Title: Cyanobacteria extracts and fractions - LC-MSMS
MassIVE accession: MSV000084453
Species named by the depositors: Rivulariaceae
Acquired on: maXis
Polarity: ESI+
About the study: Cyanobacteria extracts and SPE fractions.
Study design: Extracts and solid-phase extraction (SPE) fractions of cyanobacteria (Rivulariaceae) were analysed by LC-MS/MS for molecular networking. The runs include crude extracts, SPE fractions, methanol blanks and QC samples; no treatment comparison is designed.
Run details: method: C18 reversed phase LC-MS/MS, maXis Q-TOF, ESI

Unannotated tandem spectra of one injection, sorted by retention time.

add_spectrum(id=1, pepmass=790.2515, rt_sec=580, ms2=[(73.0104, 6), (147.0399, 4), (149.0195, 9), (167.0323, 9), (223.0458, 19), (225.0254, 11), (237.0624, 83), (238.0636, 17), (239.0670, 7), (266.9845, 7), (281.0373, 19), (282.0380, 5), (284.9963, 22), (285.9966, 5), (297.0701, 5), (299.0492, 50), (300.0498, 12), (301.0468, 8), (311.0865, 5), (341.0074, 17), (342.0082, 5), (355.0603, 100), (356.0609, 35), (357.0586, 20), (359.0192, 47), (360.0201, 14), (361.0178, 9), (371.0927, 30), (372.0932, 10), (373.0852, 7), (415.0305, 9), (429.0826, 26), (430.0835, 10), (431.0802, 7), (445.1147, 9), (503.1028, 5)])

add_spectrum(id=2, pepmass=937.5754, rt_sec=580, ms2=[(492.2101, 6), (523.2324, 2), (541.2415, 4), (551.2274, 4), (577.2098, 2), (583.2520, 3), (595.2191, 8), (596.2210, 3), (599.2509, 4), (601.2296, 2), (609.2334, 11), (610.2358, 4), (615.2828, 5), (627.2450, 100), (628.2485, 40), (629.2516, 8), (641.2612, 4), (659.2721, 37), (660.2748, 14), (661.2802, 3), (798.2066, 2), (937.5729, 5)])

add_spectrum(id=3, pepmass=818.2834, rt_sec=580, ms2=[(149.0219, 22), (150.9929, 17), (225.0247, 16), (237.0627, 93), (238.0640, 33), (239.0673, 38), (299.0459, 65), (300.0548, 17), (311.0849, 30), (355.0596, 45), (357.0643, 20), (359.0199, 23), (371.0935, 16), (373.0642, 75), (374.0682, 17), (467.0991, 47), (468.1013, 35), (469.1022, 20), (533.2737, 16), (537.2998, 70), (538.3116, 20), (541.1155, 88), (542.1179, 41), (543.1188, 24), (559.2858, 16), (588.4647, 42), (589.4690, 30), (751.5303, 20), (753.5516, 62), (754.5654, 28), (765.5546, 22), (814.4932, 18), (814.6226, 25), (815.5256, 100), (816.5372, 62), (816.6090, 20)])

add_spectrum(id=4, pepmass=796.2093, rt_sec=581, ms2=[(167.0314, 7), (223.0447, 10), (237.0620, 32), (238.0627, 17), (239.0600, 21), (240.0602, 5), (281.0382, 7), (282.0375, 6), (283.0320, 7), (284.9991, 9), (286.9960, 7), (287.9964, 5), (299.0506, 19), (300.0488, 12), (301.0466, 16), (341.0072, 6), (343.0058, 6), (355.0609, 21), (356.0608, 22), (357.0589, 35), (358.0591, 21), (359.0194, 12), (359.0539, 9), (360.0204, 14), (361.0184, 15), (362.0190, 8), (371.0900, 7), (372.0922, 6), (373.0908, 9), (374.0923, 6), (430.0829, 7), (431.0797, 9), (432.0789, 9), (793.5494, 28), (794.5494, 14), (796.2072, 100)])

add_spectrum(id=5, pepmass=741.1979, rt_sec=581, ms2=[(73.0102, 10), (90.9427, 5), (91.0253, 5), (147.0406, 9), (149.0200, 21), (167.0323, 19), (207.0136, 9), (221.0671, 21), (225.0239, 14), (226.0287, 7), (239.0794, 40), (240.0799, 6), (281.0375, 15), (282.0369, 10), (284.9989, 11), (299.0476, 100), (300.0512, 21), (301.0454, 14), (313.2607, 6), (341.0079, 19), (342.0034, 6), (344.9669, 22), (355.0593, 20), (356.0619, 6), (357.0565, 10), (359.0204, 55), (360.0198, 23), (361.0205, 9), (362.0164, 5), (415.0343, 19), (416.0344, 8), (429.0855, 8), (430.0849, 6), (431.1809, 7), (737.4987, 6), (739.5333, 21)])

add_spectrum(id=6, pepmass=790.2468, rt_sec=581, ms2=[(73.0103, 8), (149.0182, 10), (167.0312, 7), (223.0461, 18), (225.0255, 11), (237.0624, 81), (238.0629, 25), (239.0635, 10), (266.9843, 8), (281.0384, 18), (284.9957, 26), (297.0698, 10), (299.0494, 51), (300.0502, 17), (301.0484, 7), (341.0068, 18), (355.0604, 100), (356.0617, 31), (357.0599, 22), (359.0196, 46), (360.0213, 18), (361.0172, 8), (371.0926, 33), (372.0935, 12), (373.0839, 7), (415.0300, 10), (429.0832, 30), (430.0832, 12), (431.0798, 7), (445.1139, 10), (477.1861, 11), (503.1027, 9), (755.4869, 14), (756.4924, 8), (787.5153, 8), (788.5190, 7)])

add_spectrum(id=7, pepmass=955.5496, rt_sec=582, ms2=[(355.0688, 3), (541.1138, 6), (541.2112, 4), (542.1162, 5), (543.1180, 4), (555.1873, 41), (556.1887, 27), (557.1841, 9), (558.2007, 7), (559.2153, 25), (560.2198, 11), (561.2247, 7), (572.1921, 32), (573.1996, 37), (574.1949, 12), (575.1953, 4), (590.2148, 3), (623.2083, 8), (627.2097, 81), (628.2120, 40), (629.2139, 25), (630.2209, 11), (645.2204, 100), (646.2231, 57), (647.2205, 26), (648.2222, 7), (649.2334, 9), (651.2071, 3), (677.2457, 32), (678.2437, 19), (679.2528, 9), (680.2548, 4), (681.2458, 4), (682.2286, 4), (765.5546, 5), (955.5490, 25)])

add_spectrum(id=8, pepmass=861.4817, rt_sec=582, ms2=[(299.0413, 2), (301.1939, 1), (323.1822, 2), (339.2759, 1), (340.2795, 1), (373.0634, 4), (467.0919, 2), (468.1039, 2), (520.1627, 1), (541.1133, 4), (543.1086, 1), (552.2019, 2), (583.2511, 11), (584.2562, 5), (585.2495, 2), (587.4654, 4), (588.4656, 2), (589.4736, 1), (605.2371, 5), (606.2234, 1), (607.2441, 1), (791.5628, 2), (795.2114, 6), (796.2083, 5), (797.1990, 3), (798.2083, 1), (813.4803, 1), (814.4868, 1), (857.6364, 18), (858.1931, 3), (858.5444, 1), (858.6418, 21), (859.2037, 1), (859.5585, 1), (859.6441, 7), (861.4822, 100)])

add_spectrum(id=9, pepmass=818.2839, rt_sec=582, ms2=[(237.0644, 8), (299.0474, 5), (339.2790, 17), (340.2821, 6), (355.0570, 6), (357.0623, 4), (373.0602, 4), (474.1970, 12), (493.3136, 6), (497.3091, 4), (509.3067, 10), (510.3163, 4), (533.2725, 14), (537.3018, 100), (538.3041, 24), (539.3028, 7), (559.2856, 7), (587.4668, 5), (588.4716, 7), (589.4746, 9), (603.5399, 6), (604.5350, 5), (643.5286, 15), (644.5424, 6), (685.5392, 4), (686.5449, 5), (753.5513, 26), (754.5556, 12), (765.5516, 8), (784.5343, 4), (785.5262, 4), (814.6197, 47), (815.5287, 50), (815.6191, 31), (816.5273, 27), (816.6336, 5)])

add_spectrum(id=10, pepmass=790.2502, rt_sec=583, ms2=[(149.0206, 8), (167.0315, 9), (223.0463, 20), (225.0258, 10), (237.0628, 78), (238.0629, 14), (239.0666, 8), (266.9839, 7), (281.0374, 16), (284.9960, 22), (297.0699, 6), (299.0495, 40), (300.0491, 13), (301.0453, 8), (311.0846, 9), (341.0069, 14), (342.0094, 8), (355.0611, 100), (356.0623, 36), (357.0584, 19), (359.0191, 44), (360.0224, 11), (361.0175, 12), (371.0920, 26), (372.0921, 9), (373.0862, 10), (415.0290, 10), (429.0830, 25), (430.0818, 12), (431.0835, 7), (445.1153, 7), (477.1829, 14), (755.4874, 18), (756.4908, 13), (787.5114, 10), (788.5190, 8)])

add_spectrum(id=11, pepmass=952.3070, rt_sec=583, ms2=[(299.0493, 7), (355.0623, 21), (356.0627, 8), (359.0251, 7), (371.0899, 13), (429.0847, 13), (433.0697, 41), (434.0705, 11), (435.0712, 8), (467.0986, 22), (468.0990, 14), (469.0945, 7), (507.1007, 12), (541.1187, 100), (542.1200, 39), (543.1186, 28), (544.1232, 9), (555.1877, 29), (556.1879, 17), (559.2180, 15), (560.2204, 8), (572.1912, 25), (573.1938, 25), (615.1421, 19), (616.1416, 11), (617.1397, 7), (627.2087, 55), (628.2079, 28), (629.2066, 10), (645.2196, 67), (646.2234, 33), (647.2253, 11), (671.2709, 12), (677.2441, 16), (678.2420, 10), (679.2473, 6)])

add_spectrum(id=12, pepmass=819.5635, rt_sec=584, ms2=[(84.9960, 1), (210.0953, 1), (237.0593, 1), (238.0566, 1), (299.0466, 2), (339.2804, 2), (355.0581, 2), (361.2614, 1), (474.2014, 2), (475.2039, 1), (493.3191, 1), (497.3110, 1), (509.3000, 2), (510.3142, 1), (537.3015, 18), (538.3068, 9), (539.3090, 2), (541.1147, 2), (541.2440, 1), (589.4784, 1), (590.4824, 2), (643.5309, 5), (644.5410, 1), (749.5081, 1), (751.5458, 1), (753.5473, 8), (754.5582, 4), (765.5525, 8), (766.5504, 3), (784.5244, 1), (815.5422, 3), (815.6224, 4), (816.5359, 4), (816.6104, 3), (817.5663, 3), (819.5637, 100)])

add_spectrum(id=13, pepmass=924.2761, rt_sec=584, ms2=[(73.0102, 3), (149.0195, 4), (167.0319, 5), (223.0449, 18), (224.0468, 4), (225.0261, 6), (239.0778, 4), (266.9830, 5), (281.0371, 9), (284.9962, 15), (285.9967, 3), (297.0707, 8), (299.0493, 28), (300.0497, 8), (301.0476, 4), (341.0078, 10), (342.0093, 3), (355.0603, 100), (356.0609, 35), (357.0577, 17), (358.0590, 3), (359.0191, 31), (360.0193, 9), (361.0168, 6), (371.0926, 49), (372.0923, 17), (373.0863, 10), (415.0324, 3), (429.0821, 35), (430.0835, 15), (431.0798, 9), (445.1132, 15), (446.1148, 7), (447.1097, 4), (503.1047, 4), (861.4803, 5)])

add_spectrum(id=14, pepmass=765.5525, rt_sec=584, ms2=[(101.0387, 3), (224.8570, 2), (255.2199, 2), (284.2468, 2), (300.0511, 2), (313.2611, 3), (341.2570, 2), (475.3163, 2), (487.3222, 2), (488.3343, 1), (495.3085, 2), (497.3064, 10), (498.3059, 5), (509.3056, 8), (510.3057, 3), (591.4987, 4), (637.4739, 2), (638.4789, 3), (762.5448, 2), (763.5654, 2), (765.5520, 100)])

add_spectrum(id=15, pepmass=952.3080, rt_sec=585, ms2=[(299.0508, 7), (355.0613, 19), (356.0589, 7), (359.0176, 7), (359.0486, 7), (371.0945, 14), (429.0799, 7), (433.0692, 43), (434.0699, 18), (435.0681, 13), (467.0972, 31), (468.0970, 12), (469.0972, 8), (507.0926, 15), (508.0894, 9), (541.1185, 100), (542.1202, 54), (543.1193, 36), (544.1174, 14), (555.1871, 14), (559.2175, 9), (572.1918, 8), (573.1971, 10), (589.2108, 7), (615.1405, 23), (616.1398, 11), (617.1401, 11), (621.2299, 10), (627.2094, 24), (628.2103, 13), (639.2386, 9), (645.2195, 28), (646.2263, 12), (671.2725, 21), (672.2687, 9), (677.2480, 8)])

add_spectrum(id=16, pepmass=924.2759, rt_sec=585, ms2=[(149.0199, 5), (167.0327, 4), (223.0455, 18), (224.0473, 3), (225.0266, 5), (239.0785, 5), (266.9846, 4), (281.0366, 9), (282.0395, 2), (284.9961, 11), (285.9976, 3), (297.0698, 8), (298.0696, 3), (299.0492, 26), (300.0508, 7), (301.0477, 4), (341.0081, 10), (342.0079, 3), (355.0604, 100), (356.0612, 34), (357.0598, 19), (358.0598, 3), (359.0190, 31), (360.0206, 10), (361.0182, 6), (371.0924, 46), (372.0938, 18), (373.0874, 11), (415.0296, 4), (429.0821, 35), (430.0832, 15), (431.0812, 9), (445.1143, 17), (446.1142, 7), (447.1135, 4), (503.1044, 3)])

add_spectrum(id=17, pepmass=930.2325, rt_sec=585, ms2=[(223.0460, 15), (224.0473, 5), (225.0281, 6), (281.0383, 6), (284.9964, 11), (285.9959, 6), (286.9940, 7), (299.0497, 24), (300.0505, 11), (301.0472, 13), (341.0071, 6), (342.0099, 6), (343.0055, 6), (355.0604, 56), (356.0614, 43), (357.0590, 55), (358.0596, 19), (359.0190, 18), (359.0546, 7), (360.0200, 13), (361.0179, 22), (362.0175, 7), (371.0927, 21), (372.0931, 15), (373.0908, 22), (374.0900, 8), (429.0826, 15), (430.0825, 17), (431.0810, 21), (432.0810, 10), (445.1127, 6), (446.1148, 6), (447.1120, 7), (448.1114, 5), (861.4814, 11), (930.2320, 100)])

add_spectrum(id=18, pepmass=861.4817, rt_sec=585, ms2=[(226.9340, 2), (229.7869, 1), (248.9869, 1), (270.9717, 2), (323.1901, 1), (373.0624, 1), (541.1196, 1), (552.1851, 1), (554.2106, 1), (563.2409, 1), (583.2508, 14), (584.2560, 2), (585.2280, 1), (587.4694, 3), (589.4741, 6), (590.4903, 2), (605.2350, 7), (606.2427, 2), (607.2393, 1), (668.3537, 1), (791.5754, 2), (792.5717, 2), (795.2027, 3), (796.2127, 3), (813.4750, 1), (814.4911, 1), (815.4772, 1), (816.5035, 2), (830.5731, 1), (857.6391, 2), (858.2112, 2), (858.6361, 2), (859.2062, 2), (859.6219, 1), (859.6718, 1), (861.4832, 100)])

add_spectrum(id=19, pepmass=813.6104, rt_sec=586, ms2=[(237.0618, 4), (267.0757, 2), (313.2574, 2), (329.0178, 2), (355.0660, 2), (360.0192, 2), (455.2018, 2), (533.2563, 2), (537.2491, 6), (555.2086, 4), (577.2620, 3), (579.2800, 4), (583.2318, 3), (587.4644, 27), (588.4707, 12), (589.4809, 31), (590.4823, 10), (591.4965, 3), (753.5454, 6), (754.5487, 3), (810.5895, 3), (811.4644, 39), (811.5908, 5), (811.9929, 2), (813.6092, 100)])

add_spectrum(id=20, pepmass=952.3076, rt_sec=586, ms2=[(299.0507, 6), (355.0601, 16), (356.0627, 6), (359.0254, 7), (359.0471, 9), (371.0934, 7), (429.0832, 9), (430.0870, 4), (433.0702, 39), (434.0706, 15), (435.0703, 6), (467.0977, 32), (468.0984, 10), (469.0959, 7), (507.0904, 15), (508.0919, 5), (541.1186, 100), (542.1194, 43), (543.1177, 37), (544.1154, 11), (555.1871, 7), (572.1900, 7), (589.2076, 6), (615.1392, 22), (616.1408, 12), (617.1387, 9), (621.2356, 11), (622.2360, 5), (627.2083, 11), (628.2157, 4), (639.2471, 13), (640.2481, 6), (645.2174, 17), (646.2234, 7), (671.2719, 25), (672.2769, 13)])

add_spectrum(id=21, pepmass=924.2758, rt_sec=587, ms2=[(149.0191, 5), (167.0323, 5), (223.0457, 16), (224.0466, 3), (225.0259, 6), (239.0792, 5), (266.9846, 5), (281.0373, 10), (282.0378, 3), (284.9970, 12), (285.9967, 3), (297.0700, 9), (299.0492, 28), (300.0497, 7), (301.0473, 4), (341.0077, 10), (342.0080, 4), (355.0609, 100), (356.0609, 35), (357.0586, 18), (358.0589, 4), (359.0196, 32), (360.0206, 9), (361.0183, 6), (371.0925, 45), (372.0937, 16), (373.0859, 8), (415.0296, 4), (429.0820, 34), (430.0836, 15), (431.0807, 9), (432.0813, 3), (445.1145, 15), (446.1154, 6), (447.1101, 4), (503.1045, 3)])

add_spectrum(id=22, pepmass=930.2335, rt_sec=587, ms2=[(149.0197, 5), (223.0458, 13), (224.0459, 5), (225.0281, 5), (225.0402, 6), (281.0375, 8), (283.0365, 5), (284.9963, 11), (285.9963, 7), (286.9932, 7), (297.0703, 5), (299.0507, 23), (300.0508, 14), (301.0481, 15), (341.0065, 7), (342.0096, 7), (355.0607, 65), (356.0621, 46), (357.0583, 60), (358.0592, 23), (359.0187, 25), (359.0555, 10), (360.0197, 16), (361.0176, 22), (362.0194, 9), (371.0931, 22), (372.0922, 18), (373.0890, 21), (374.0895, 10), (429.0813, 15), (430.0829, 13), (431.0799, 20), (432.0800, 11), (447.1107, 9), (861.4824, 10), (930.2324, 100)])

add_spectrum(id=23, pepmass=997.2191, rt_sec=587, ms2=[(359.0480, 7), (433.0698, 43), (434.0697, 18), (435.0698, 12), (436.0657, 2), (467.0969, 21), (468.0947, 10), (469.0954, 10), (507.0930, 16), (508.0916, 10), (509.0904, 4), (541.1179, 100), (542.1202, 42), (543.1158, 29), (544.1179, 10), (545.1183, 2), (615.1367, 21), (616.1452, 13), (617.1364, 10), (618.1406, 5), (685.2842, 2), (689.1537, 3), (858.2114, 2), (861.4766, 9), (862.4916, 6), (863.4879, 2), (929.2313, 70), (930.2280, 63), (931.2316, 59), (932.2275, 26), (933.2258, 10), (934.2228, 5), (951.2180, 3), (953.2095, 3), (993.1865, 2), (994.1985, 3)])

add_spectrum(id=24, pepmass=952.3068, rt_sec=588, ms2=[(355.0612, 15), (433.0708, 31), (435.0645, 11), (460.1788, 14), (467.0998, 20), (468.0962, 9), (507.0934, 10), (541.1197, 67), (542.1208, 38), (543.1165, 27), (544.1215, 10), (545.2169, 9), (555.1876, 26), (556.1840, 10), (559.2143, 11), (571.1994, 9), (572.1912, 27), (573.1991, 18), (577.2437, 14), (589.2061, 28), (590.2112, 17), (615.1406, 16), (616.1431, 11), (621.2344, 49), (622.2354, 25), (627.2090, 53), (628.2103, 19), (639.2499, 50), (640.2488, 20), (643.2448, 25), (645.2173, 50), (646.2264, 20), (671.2717, 100), (672.2753, 46), (673.2787, 16), (677.2463, 16)])

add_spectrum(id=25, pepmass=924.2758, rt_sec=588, ms2=[(73.0088, 3), (149.0210, 5), (167.0328, 6), (221.0648, 4), (223.0457, 15), (225.0279, 5), (239.0791, 4), (266.9826, 4), (281.0371, 8), (284.9961, 12), (297.0709, 7), (299.0484, 29), (300.0529, 6), (301.0462, 4), (303.0080, 3), (341.0082, 8), (355.0599, 100), (356.0616, 29), (357.0587, 16), (358.0575, 4), (359.0191, 33), (360.0209, 11), (361.0139, 5), (371.0930, 31), (372.0914, 13), (373.0827, 8), (387.1480, 4), (415.0277, 4), (429.0818, 34), (430.0835, 14), (431.0791, 8), (445.1143, 14), (446.1189, 4), (447.1055, 4), (643.2422, 3), (861.4819, 12)])

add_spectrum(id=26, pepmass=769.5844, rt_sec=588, ms2=[(313.2618, 1), (494.1797, 1), (498.3167, 1), (499.3110, 1), (510.3044, 1), (637.4542, 3), (659.5348, 1), (660.5331, 1), (765.5585, 1), (766.1681, 1), (766.5538, 7), (767.1538, 1), (767.4526, 1), (767.5528, 2), (769.5832, 100)])

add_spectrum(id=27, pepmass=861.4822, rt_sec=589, ms2=[(270.9697, 2), (323.1790, 1), (351.2414, 2), (541.1182, 2), (542.1137, 1), (563.2263, 1), (565.4201, 2), (581.1978, 6), (582.2032, 3), (583.2506, 16), (584.2559, 2), (585.2421, 1), (587.4642, 2), (588.4770, 1), (589.4785, 17), (590.4814, 8), (591.4844, 1), (605.2307, 4), (606.2407, 1), (664.4665, 1), (667.3647, 1), (791.5753, 2), (792.5717, 2), (795.2010, 3), (796.2087, 3), (797.2135, 1), (813.4765, 2), (814.4870, 1), (815.5021, 10), (816.4971, 5), (817.5013, 3), (858.1899, 5), (859.1937, 4), (859.4913, 1), (859.5517, 2), (861.4823, 100)])

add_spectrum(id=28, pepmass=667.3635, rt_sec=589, ms2=[(118.9407, 2), (226.9345, 2), (277.2064, 2), (311.2765, 2), (334.2351, 3), (341.0034, 1), (342.0048, 2), (356.0645, 3), (359.0121, 2), (396.2069, 3), (397.2155, 2), (438.2214, 2), (567.4305, 1), (587.4208, 3), (622.0257, 2), (637.4551, 2), (664.4548, 60), (665.4538, 33), (665.5367, 3), (667.3626, 100)])

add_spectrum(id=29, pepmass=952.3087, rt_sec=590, ms2=[(355.0623, 15), (433.0674, 21), (467.0981, 19), (541.1198, 64), (542.1221, 25), (543.1182, 22), (544.1111, 10), (555.1850, 41), (556.1891, 17), (557.1874, 9), (559.2153, 19), (572.1885, 38), (573.2021, 26), (574.1962, 10), (599.2482, 8), (611.2509, 9), (615.1464, 15), (616.1417, 12), (621.2341, 16), (625.2303, 18), (627.2075, 86), (628.2149, 23), (629.2061, 12), (639.2448, 22), (640.2462, 14), (643.2407, 58), (644.2449, 17), (645.2217, 100), (646.2240, 25), (647.2277, 18), (671.2725, 30), (672.2729, 20), (677.2489, 32), (678.2413, 11), (918.5546, 10), (949.5773, 9)])

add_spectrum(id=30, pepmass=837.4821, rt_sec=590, ms2=[(230.9807, 1), (270.9733, 1), (271.1307, 2), (301.2048, 1), (313.2608, 1), (325.2281, 1), (329.0147, 1), (353.2568, 1), (375.2419, 2), (452.2130, 1), (484.2449, 3), (516.2682, 2), (541.2346, 1), (551.2525, 1), (559.2390, 1), (563.4647, 3), (564.4718, 2), (579.2697, 1), (581.2332, 6), (582.2399, 2), (583.2493, 11), (584.2592, 3), (585.2554, 2), (613.4827, 15), (614.4854, 5), (615.4837, 1), (667.3544, 2), (668.3630, 1), (765.5456, 1), (766.5562, 2), (767.5571, 1), (789.4849, 1), (834.5823, 1), (835.4672, 12), (835.5823, 1), (837.4824, 100)])

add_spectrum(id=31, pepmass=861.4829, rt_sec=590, ms2=[(226.9335, 2), (270.9727, 2), (323.1888, 1), (353.2623, 2), (373.0667, 2), (541.2465, 2), (563.2191, 1), (577.2644, 2), (579.2817, 2), (581.1953, 4), (582.1989, 1), (583.2515, 10), (584.2564, 3), (585.2396, 2), (589.4797, 26), (590.4835, 11), (591.4890, 3), (605.2314, 5), (606.2441, 2), (723.2023, 2), (789.6034, 1), (790.5967, 3), (791.5667, 4), (792.5692, 2), (795.2079, 4), (796.2085, 4), (797.1968, 1), (813.4844, 1), (815.4997, 19), (816.5000, 8), (817.4965, 2), (858.1794, 19), (859.1773, 9), (859.5134, 2), (859.5645, 2), (861.4821, 100)])

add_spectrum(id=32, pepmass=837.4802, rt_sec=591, ms2=[(270.9706, 2), (271.1306, 1), (299.1800, 1), (301.1954, 1), (329.0123, 1), (353.2523, 1), (355.0626, 1), (375.2465, 1), (390.1747, 1), (452.2189, 1), (523.2397, 1), (541.2434, 1), (551.3154, 1), (559.2482, 2), (563.4653, 3), (564.4643, 2), (579.2812, 1), (581.2371, 10), (582.2388, 3), (583.2504, 15), (584.2560, 5), (585.2585, 2), (613.4811, 10), (614.4805, 3), (615.4842, 1), (667.3594, 1), (669.3685, 1), (765.5568, 1), (766.5482, 1), (789.4783, 1), (790.4811, 1), (833.5829, 1), (834.5804, 3), (835.4673, 8), (835.5773, 1), (837.4810, 100)])

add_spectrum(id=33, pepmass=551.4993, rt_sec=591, ms2=[(111.0891, 1), (121.0699, 1), (123.0874, 1), (142.0569, 1), (145.0745, 1), (147.0915, 2), (159.0983, 2), (173.1089, 2), (175.1249, 2), (195.0962, 1), (203.1263, 1), (205.1395, 4), (211.1223, 1), (215.1232, 1), (223.1288, 1), (301.1873, 1), (327.2178, 2), (369.2578, 1), (459.3543, 2), (549.3563, 1), (551.4982, 100)])

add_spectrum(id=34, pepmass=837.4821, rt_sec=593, ms2=[(270.9715, 2), (271.1288, 5), (272.1314, 1), (299.1874, 1), (301.2049, 1), (375.2428, 1), (479.2924, 1), (523.2295, 1), (524.2275, 1), (541.2477, 2), (542.2422, 1), (559.2544, 1), (563.4666, 3), (564.4730, 1), (581.2358, 7), (582.2394, 2), (583.2518, 12), (584.2551, 4), (585.2548, 2), (613.4797, 5), (614.4905, 2), (615.4991, 1), (667.3710, 1), (779.5688, 1), (789.4906, 1), (790.4818, 1), (833.6410, 3), (834.5859, 3), (834.6416, 3), (835.4694, 4), (835.5917, 2), (835.6378, 1), (837.4828, 100)])

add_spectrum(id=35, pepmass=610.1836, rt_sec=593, ms2=[(73.0104, 5), (91.0243, 3), (147.0394, 8), (149.0197, 14), (167.0317, 14), (221.0661, 15), (222.0679, 4), (225.0254, 4), (239.0779, 38), (240.0793, 6), (241.0772, 4), (266.9837, 14), (281.0373, 14), (282.0396, 3), (284.9959, 31), (285.9963, 8), (286.9945, 5), (299.0487, 37), (300.0502, 9), (301.0500, 5), (303.0077, 3), (344.9671, 6), (355.0603, 100), (356.0606, 38), (357.0591, 19), (358.0584, 3), (373.0700, 3), (374.0744, 3), (400.9760, 9), (401.9790, 3), (415.0304, 10), (416.0298, 4), (417.0276, 3), (418.9884, 13), (419.9901, 5), (489.0522, 4)])

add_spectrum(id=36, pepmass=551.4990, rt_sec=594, ms2=[(119.0612, 7), (145.0739, 4), (165.1063, 4), (169.0780, 6), (171.0939, 6), (197.1091, 4), (205.1403, 6), (206.1493, 4), (253.2526, 4), (306.2188, 4), (327.2189, 14), (328.2166, 4), (412.2664, 5), (551.4961, 100)])

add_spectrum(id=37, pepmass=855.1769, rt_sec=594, ms2=[(181.0511, 4), (223.0481, 3), (257.2113, 8), (274.2414, 3), (281.0456, 3), (284.9956, 3), (299.0497, 5), (301.0474, 4), (355.0600, 7), (356.0651, 6), (357.0603, 12), (358.0606, 3), (359.0200, 5), (361.0144, 3), (371.0955, 6), (373.0917, 4), (416.0308, 4), (417.0287, 3), (431.0796, 3), (476.9990, 2), (519.1010, 2), (520.1028, 3), (521.0991, 3), (522.1030, 3), (575.2150, 6), (576.2178, 4), (577.2167, 3), (589.4775, 24), (595.1252, 4), (612.5671, 3), (630.5848, 3), (722.1913, 2), (792.6411, 3), (815.4984, 9), (853.4540, 3), (855.1783, 100)])

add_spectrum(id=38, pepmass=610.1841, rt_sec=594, ms2=[(73.0106, 10), (147.0401, 7), (149.0196, 16), (167.0324, 14), (221.0659, 20), (222.0662, 5), (225.0254, 5), (239.0782, 40), (240.0788, 8), (241.0765, 4), (266.9848, 15), (267.9861, 3), (281.0375, 15), (282.0377, 4), (284.9963, 35), (285.9975, 9), (286.9948, 6), (299.0490, 37), (300.0495, 10), (301.0462, 6), (303.0086, 4), (326.9541, 3), (344.9669, 6), (355.0600, 100), (356.0611, 36), (357.0584, 21), (358.0590, 3), (373.0711, 3), (400.9772, 10), (401.9779, 4), (415.0293, 10), (416.0300, 5), (418.9879, 14), (419.9885, 5), (420.9875, 3), (489.0503, 4)])

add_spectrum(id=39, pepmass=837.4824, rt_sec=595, ms2=[(270.9702, 2), (271.1283, 1), (288.9850, 1), (329.0188, 1), (523.2254, 1), (541.2386, 1), (563.4673, 2), (564.4667, 2), (581.2396, 5), (582.2513, 1), (583.2515, 10), (584.2535, 3), (585.2449, 1), (613.4798, 2), (614.4818, 2), (779.5726, 2), (780.5671, 1), (789.4843, 1), (790.4903, 1), (833.6365, 11), (834.6348, 6), (835.4709, 3), (835.5740, 1), (835.6488, 2), (837.4824, 100)])

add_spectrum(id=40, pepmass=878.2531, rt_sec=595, ms2=[(233.1781, 4), (237.0579, 6), (284.9963, 5), (355.0540, 4), (356.0652, 4), (390.1702, 12), (418.1669, 4), (429.0764, 5), (467.0967, 8), (523.2419, 4), (525.2437, 4), (539.2477, 4), (541.1224, 16), (542.1132, 8), (544.1130, 5), (567.2195, 10), (568.2322, 7), (569.2429, 7), (583.2491, 5), (603.2834, 5), (613.4800, 5), (615.1400, 5), (753.5519, 22), (754.5521, 12), (806.5869, 15), (807.5900, 6), (808.5933, 5), (809.2186, 4), (810.2228, 4), (811.4653, 100), (812.4708, 29), (813.4781, 15), (815.4739, 4), (833.5615, 9), (875.5604, 5), (876.5498, 7)])
